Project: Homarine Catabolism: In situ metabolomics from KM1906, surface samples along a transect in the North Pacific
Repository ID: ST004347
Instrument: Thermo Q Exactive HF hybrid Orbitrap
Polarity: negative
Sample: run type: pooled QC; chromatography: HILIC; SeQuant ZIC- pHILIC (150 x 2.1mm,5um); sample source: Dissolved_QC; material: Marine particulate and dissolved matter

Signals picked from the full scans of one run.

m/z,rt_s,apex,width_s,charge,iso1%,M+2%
61.001,775,3.0e5,58,-,-,-
87.044,776,4.0e5,556,-,-,-
106.040,777,2.0e6,5,1,8,-
107.035,777,6.6e5,5,-,-,-
132.056,777,4.9e5,5,-,-,-
145.051,777,3.5e5,4,-,-,-
133.013,780,2.6e6,33,-,-,-
154.947,784,2.9e6,21,-,-,-
116.927,784,8.7e5,19,-,-,-
61.987,785,2.7e6,44,-,-,-
106.040,788,2.4e6,4,-,-,-
109.040,788,7.4e5,4,-,-,-
107.035,788,7.0e5,4,-,-,-
83.024,788,6.1e5,4,-,-,-
132.056,788,4.3e5,12,-,-,-
145.051,788,3.8e5,4,-,-,-
91.029,788,3.5e5,4,-,-,-
68.013,788,2.9e5,4,-,-,-
154.947,791,2.8e6,6,-,-,-
310.902,791,6.5e5,221,-,-,-
154.947,795,2.9e6,5,-,-,-
184.937,795,3.8e5,68,-,-,-
116.927,799,7.7e5,9,-,-,-
96.976,808,6.0e5,8,-,-,-
99.988,808,5.0e5,6,-,-,-
374.952,815,1.3e6,16,1,22,14
99.988,815,8.0e5,7,-,-,-
155.988,815,3.4e5,14,-,-,-
109.040,816,4.2e5,9,-,-,-
200.986,817,2.7e7,17,1,7,4
452.930,817,8.4e5,16,1,27,17
214.080,817,3.3e5,510,-,-,-
220.976,817,8.9e5,15,1,7,-
106.040,818,2.2e6,15,-,-,-
61.987,818,2.2e6,6,-,-,-
107.035,818,8.4e5,14,-,-,-
132.056,818,6.1e5,14,-,-,-
83.024,818,5.0e5,16,-,-,-
91.029,818,4.3e5,7,-,-,-
145.051,818,3.6e5,14,-,-,-
93.033,818,3.3e5,20,-,-,-
134.035,818,3.0e5,4,-,-,-
148.051,818,2.9e5,9,-,-,-
61.987,822,1.9e6,4,-,-,-
133.013,826,5.2e5,22,-,-,-
340.931,831,7.1e5,18,-,-,-
262.954,831,1.2e6,18,-,-,-
200.965,831,3.3e5,16,-,-,-
106.040,832,2.1e6,5,-,-,-
131.035,832,2.8e5,5,-,-,-
88.987,834,1.4e7,22,1,2,-
118.941,834,4.3e5,5,-,-,-
210.972,838,9.5e5,22,-,-,-
366.927,838,7.1e5,14,1,17,10
287.954,838,5.1e5,21,-,-,-
98.955,838,4.5e5,5,-,-,-
289.949,838,3.0e5,12,1,17,-
288.950,839,2.2e6,21,-,-,-
270.939,839,4.4e5,17,-,-,-
118.941,840,9.5e5,6,-,-,-
138.970,843,3.4e6,11,1,3,6
270.926,843,7.5e5,7,-,-,-
348.903,843,3.9e5,8,1,19,-
98.963,844,4.8e5,5,-,-,-
216.981,845,2.8e5,20,-,-,-
61.996,847,8.0e5,171,-,-,-
230.997,847,2.9e5,13,-,-,-
336.859,848,5.1e5,19,-,-,-
98.963,849,9.5e5,6,-,-,-
96.976,850,7.1e5,51,-,-,-
114.935,850,3.0e5,17,-,-,-
79.956,851,6.2e5,17,-,-,-
213.074,851,3.7e5,11,-,-,-
96.959,852,1.2e8,15,1,0,4
194.927,852,3.3e7,14,-,-,-
196.923,852,2.8e6,14,-,-,-
174.937,852,2.4e6,17,-,-,-
118.941,852,1.2e6,22,-,-,-
97.958,852,9.4e5,16,-,-,-
314.877,852,3.5e5,14,-,-,-
254.894,852,3.4e5,11,-,-,-
195.927,853,5.4e5,14,-,-,-
196.931,853,5.4e5,14,-,-,-
236.884,853,3.0e5,13,-,-,-
216.909,855,2.1e6,20,-,-,-
61.987,857,1.5e6,10,-,-,-
61.001,858,3.3e5,51,-,-,-
252.915,861,1.5e6,7,-,-,-
270.926,861,1.4e6,7,-,-,-
348.903,861,7.4e5,7,1,19,17
288.950,864,7.9e5,25,-,-,-
210.972,864,3.2e5,30,-,-,-
366.927,864,2.9e5,16,1,20,-
262.954,865,4.7e5,20,-,-,-
106.040,865,2.2e6,7,-,-,-
132.056,865,4.0e5,13,-,-,-
91.029,865,3.4e5,8,-,-,-
145.051,865,3.0e5,7,-,-,-
107.035,866,6.8e5,7,-,-,-
83.024,866,4.5e5,5,-,-,-
